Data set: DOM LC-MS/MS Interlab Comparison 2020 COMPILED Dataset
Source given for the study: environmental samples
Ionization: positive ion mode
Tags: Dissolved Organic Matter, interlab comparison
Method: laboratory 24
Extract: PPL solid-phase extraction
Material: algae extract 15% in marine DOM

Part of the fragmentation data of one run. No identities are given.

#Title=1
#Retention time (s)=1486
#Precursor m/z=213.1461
ProductMz	I(rel)
52.962	4
213.146	100
END

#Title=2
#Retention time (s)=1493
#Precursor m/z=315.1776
ProductMz	I(rel)
57.070	5
83.086	4
87.949	4
109.101	6
121.159	4
135.117	6
205.196	10
220.041	7
223.206	12
247.242	7
255.232	11
265.252	5
280.204	4
287.717	5
301.237	5
315.178	100
END

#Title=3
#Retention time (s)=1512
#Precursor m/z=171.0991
ProductMz	I(rel)
69.070	6
83.086	4
89.071	7
93.070	4
107.086	5
111.044	5
111.081	5
125.096	4
153.091	9
153.128	5
171.099	100
END

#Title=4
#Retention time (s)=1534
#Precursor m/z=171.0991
ProductMz	I(rel)
69.070	10
83.086	9
89.071	9
93.070	5
111.044	6
111.081	5
125.096	7
135.117	5
139.112	6
153.091	10
171.099	100
END

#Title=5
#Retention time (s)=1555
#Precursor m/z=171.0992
ProductMz	I(rel)
57.024	4
69.070	10
83.086	7
89.071	5
96.875	4
97.065	5
109.101	6
111.081	6
125.096	10
171.099	100
END

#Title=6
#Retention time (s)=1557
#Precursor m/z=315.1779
ProductMz	I(rel)
54.085	3
86.035	4
89.006	3
95.085	4
109.101	5
116.839	4
185.052	5
215.966	4
219.211	4
301.238	6
315.178	100
END

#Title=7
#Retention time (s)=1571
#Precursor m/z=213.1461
ProductMz	I(rel)
53.689	5
61.316	5
61.863	5
70.556	6
75.199	5
85.261	6
105.295	6
109.516	6
110.104	6
116.230	6
157.370	6
192.263	6
213.146	100
END

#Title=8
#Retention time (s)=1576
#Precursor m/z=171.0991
ProductMz	I(rel)
72.044	5
83.086	11
89.071	10
111.081	8
125.096	11
126.079	5
149.925	6
153.091	8
153.809	6
156.156	6
166.811	5
171.099	100
END

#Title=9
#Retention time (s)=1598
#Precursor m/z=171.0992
ProductMz	I(rel)
54.001	6
93.070	7
111.044	11
111.080	7
125.096	8
138.003	5
153.091	10
171.099	100
END

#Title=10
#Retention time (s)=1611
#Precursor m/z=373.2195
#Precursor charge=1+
ProductMz	I(rel)
58.977	4
112.918	5
152.086	5
158.045	6
373.219	100
END

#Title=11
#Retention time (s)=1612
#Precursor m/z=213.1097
ProductMz	I(rel)
53.989	12
62.946	11
153.091	15
164.860	12
213.110	100
END

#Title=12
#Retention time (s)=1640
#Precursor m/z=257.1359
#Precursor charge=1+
ProductMz	I(rel)
153.165	5
217.852	8
217.864	10
243.968	6
257.136	100
END

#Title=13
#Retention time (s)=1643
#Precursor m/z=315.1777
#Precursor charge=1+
ProductMz	I(rel)
170.005	4
304.205	4
315.178	100
END

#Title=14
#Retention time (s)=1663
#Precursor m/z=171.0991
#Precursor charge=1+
ProductMz	I(rel)
69.070	7
75.982	5
83.086	14
103.955	4
107.086	5
111.044	6
111.080	9
118.042	4
135.117	6
144.971	5
153.091	5
154.087	7
155.098	5
171.099	100
END

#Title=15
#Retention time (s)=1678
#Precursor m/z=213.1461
ProductMz	I(rel)
153.091	6
209.208	5
213.146	100
END

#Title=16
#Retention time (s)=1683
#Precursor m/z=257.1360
ProductMz	I(rel)
67.076	5
176.818	6
215.276	6
257.137	100
END

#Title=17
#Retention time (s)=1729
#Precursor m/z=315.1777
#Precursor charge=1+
ProductMz	I(rel)
62.016	3
139.082	3
181.101	3
217.150	11
315.178	100
END

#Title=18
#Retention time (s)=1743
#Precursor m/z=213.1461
ProductMz	I(rel)
107.085	5
156.919	4
213.146	100
END

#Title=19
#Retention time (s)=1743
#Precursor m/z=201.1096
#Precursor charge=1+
ProductMz	I(rel)
52.936	4
81.070	6
104.938	4
123.080	7
123.117	10
141.127	4
151.075	6
183.102	4
190.895	5
201.110	100
END

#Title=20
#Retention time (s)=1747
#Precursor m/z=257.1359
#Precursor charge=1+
ProductMz	I(rel)
121.869	6
217.276	9
232.045	7
257.136	100
END

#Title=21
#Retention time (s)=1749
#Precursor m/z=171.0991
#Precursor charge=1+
ProductMz	I(rel)
69.070	5
83.086	7
93.070	6
95.049	6
107.086	6
111.044	7
125.096	8
135.117	5
153.091	6
153.128	7
154.086	9
162.076	5
163.876	5
171.099	100
END

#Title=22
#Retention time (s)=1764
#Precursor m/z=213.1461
ProductMz	I(rel)
65.098	5
78.909	5
131.826	6
213.146	100
END

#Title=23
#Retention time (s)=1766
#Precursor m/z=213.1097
ProductMz	I(rel)
57.040	6
104.141	7
123.157	9
153.140	7
213.110	100
END

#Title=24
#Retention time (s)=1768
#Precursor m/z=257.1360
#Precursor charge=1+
ProductMz	I(rel)
58.057	6
63.959	6
209.944	7
223.009	6
257.136	100
END

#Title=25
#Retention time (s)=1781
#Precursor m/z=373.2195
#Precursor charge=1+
ProductMz	I(rel)
50.859	3
53.742	3
57.340	3
59.359	3
66.146	4
79.552	4
83.367	4
86.783	3
91.210	3
99.411	4
99.519	3
166.277	4
215.633	21
285.495	4
300.453	3
373.219	100
END

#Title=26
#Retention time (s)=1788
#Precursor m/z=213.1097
ProductMz	I(rel)
82.036	7
155.931	7
213.110	100
END

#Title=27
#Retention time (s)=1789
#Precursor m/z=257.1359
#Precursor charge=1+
ProductMz	I(rel)
55.054	5
110.078	7
131.062	6
257.136	100
END

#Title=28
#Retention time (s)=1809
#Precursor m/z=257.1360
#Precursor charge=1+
ProductMz	I(rel)
71.040	5
218.217	18
257.136	100
END

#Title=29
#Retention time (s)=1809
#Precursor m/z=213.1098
ProductMz	I(rel)
53.930	8
96.862	8
101.860	8
147.148	9
213.110	100
END

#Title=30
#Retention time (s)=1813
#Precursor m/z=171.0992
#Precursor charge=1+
ProductMz	I(rel)
52.064	4
53.956	4
54.920	4
69.070	6
75.903	4
83.086	8
87.045	5
89.071	7
107.086	6
111.044	6
125.096	5
153.128	6
154.086	9
171.099	100
END

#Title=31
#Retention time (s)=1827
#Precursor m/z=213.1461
ProductMz	I(rel)
65.060	4
79.002	4
89.026	4
153.091	5
213.146	100
END

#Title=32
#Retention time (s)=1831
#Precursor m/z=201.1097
ProductMz	I(rel)
58.022	4
71.936	5
81.070	5
95.085	4
95.925	4
100.072	5
123.117	14
129.930	5
133.101	7
141.128	6
151.075	10
169.122	6
180.925	5
201.110	100
END

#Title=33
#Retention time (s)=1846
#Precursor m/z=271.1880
ProductMz	I(rel)
98.027	1
247.110	2
262.968	2
271.188	100
END

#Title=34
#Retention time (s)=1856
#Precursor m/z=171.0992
ProductMz	I(rel)
83.086	6
89.071	6
111.081	7
135.081	5
163.199	5
171.099	100
END

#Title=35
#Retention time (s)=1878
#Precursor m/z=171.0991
ProductMz	I(rel)
83.086	5
107.085	6
116.966	5
125.096	5
153.091	7
171.099	100
END

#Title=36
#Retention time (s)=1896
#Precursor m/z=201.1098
ProductMz	I(rel)
84.941	6
103.917	6
108.006	6
112.039	7
121.103	6
123.117	20
123.860	6
133.101	7
151.076	11
152.979	6
168.051	6
187.133	8
201.110	100
END

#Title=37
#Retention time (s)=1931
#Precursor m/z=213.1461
ProductMz	I(rel)
53.021	4
166.911	5
213.146	100
END

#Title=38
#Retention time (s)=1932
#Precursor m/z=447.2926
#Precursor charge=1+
ProductMz	I(rel)
60.051	4
149.024	15
217.160	11
382.957	5
447.293	100
END

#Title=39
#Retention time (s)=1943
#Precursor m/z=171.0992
ProductMz	I(rel)
55.055	6
63.961	5
69.070	5
89.071	9
107.086	9
111.044	6
116.869	5
118.090	6
125.096	6
171.099	100
END

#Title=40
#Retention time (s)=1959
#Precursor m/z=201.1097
ProductMz	I(rel)
108.984	6
110.062	5
123.117	17
150.053	7
201.110	100
END
